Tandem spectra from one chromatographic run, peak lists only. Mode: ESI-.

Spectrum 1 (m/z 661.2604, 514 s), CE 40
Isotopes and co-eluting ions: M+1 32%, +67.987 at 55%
82.114,6
213.914,15
213.939,100
271.031,6
288.957,6
300.967,15
301.010,17
315.738,7
368.932,7
432.914,7
562.272,7

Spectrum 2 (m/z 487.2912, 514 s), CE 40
112.078,12
174.200,10
205.176,10
213.878,11
213.913,79
213.950,34
242.995,12
277.217,100
289.354,11
300.979,25

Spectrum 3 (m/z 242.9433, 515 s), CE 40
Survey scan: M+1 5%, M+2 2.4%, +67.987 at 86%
118.965,15
146.960,75
160.976,4
174.955,100
197.191,20
214.181,4

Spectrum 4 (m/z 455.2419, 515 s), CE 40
78.958,10
112.985,31
114.989,8
152.995,27
180.974,4
182.978,4
213.800,17
213.826,43
227.035,6
227.202,100
228.169,4
248.962,6
250.967,8
290.987,5
300.981,13
455.242,84

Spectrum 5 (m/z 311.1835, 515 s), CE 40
118.965,7
146.960,52
149.096,2
174.955,100
183.012,55
184.019,22
197.191,6
214.106,7
216.010,5
242.944,7
243.196,12
300.983,2

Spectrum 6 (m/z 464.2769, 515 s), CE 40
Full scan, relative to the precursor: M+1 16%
72.041,5
78.959,15
119.914,5
128.100,5
187.854,4
203.948,4
224.071,8
239.202,100
284.836,4
300.968,12
301.010,19
464.282,88

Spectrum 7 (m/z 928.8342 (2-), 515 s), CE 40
182.838,11
216.804,100
220.650,11
300.999,25
737.988,11
1522.625,14

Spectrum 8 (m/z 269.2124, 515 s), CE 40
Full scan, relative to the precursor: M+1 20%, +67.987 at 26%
59.013,21
116.996,6
132.980,17
154.993,7
164.998,6
178.994,7
197.193,7
200.998,7
209.005,9
216.772,11
216.813,18
228.988,32
240.991,10
248.998,26
269.213,100

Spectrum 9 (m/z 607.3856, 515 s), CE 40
156.917,25
182.935,25
243.291,25
300.985,100

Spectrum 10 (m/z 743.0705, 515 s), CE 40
78.958,17
255.236,47
279.233,100
300.992,96
417.867,11
480.295,14
709.743,31

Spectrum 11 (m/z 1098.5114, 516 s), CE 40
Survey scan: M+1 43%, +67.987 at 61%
112.985,12
159.121,11
214.198,75
214.225,100
301.008,17
467.264,13
611.706,11
748.438,11
873.352,12
886.896,12

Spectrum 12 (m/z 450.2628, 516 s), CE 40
78.958,71
152.996,19
171.008,28
178.114,9
253.219,20
300.996,80
376.220,9
450.263,100

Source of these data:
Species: Triticum aestivum
Instrument: Thermo Q Exactive HF-X Orbitrap
Study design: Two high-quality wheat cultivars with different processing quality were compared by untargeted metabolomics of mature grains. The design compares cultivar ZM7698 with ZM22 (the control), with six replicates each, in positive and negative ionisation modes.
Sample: method: negative polarity, C18; strain: Zhoumai 22; extract: 80% methanol; material: grain; sample source: wheat grains
Data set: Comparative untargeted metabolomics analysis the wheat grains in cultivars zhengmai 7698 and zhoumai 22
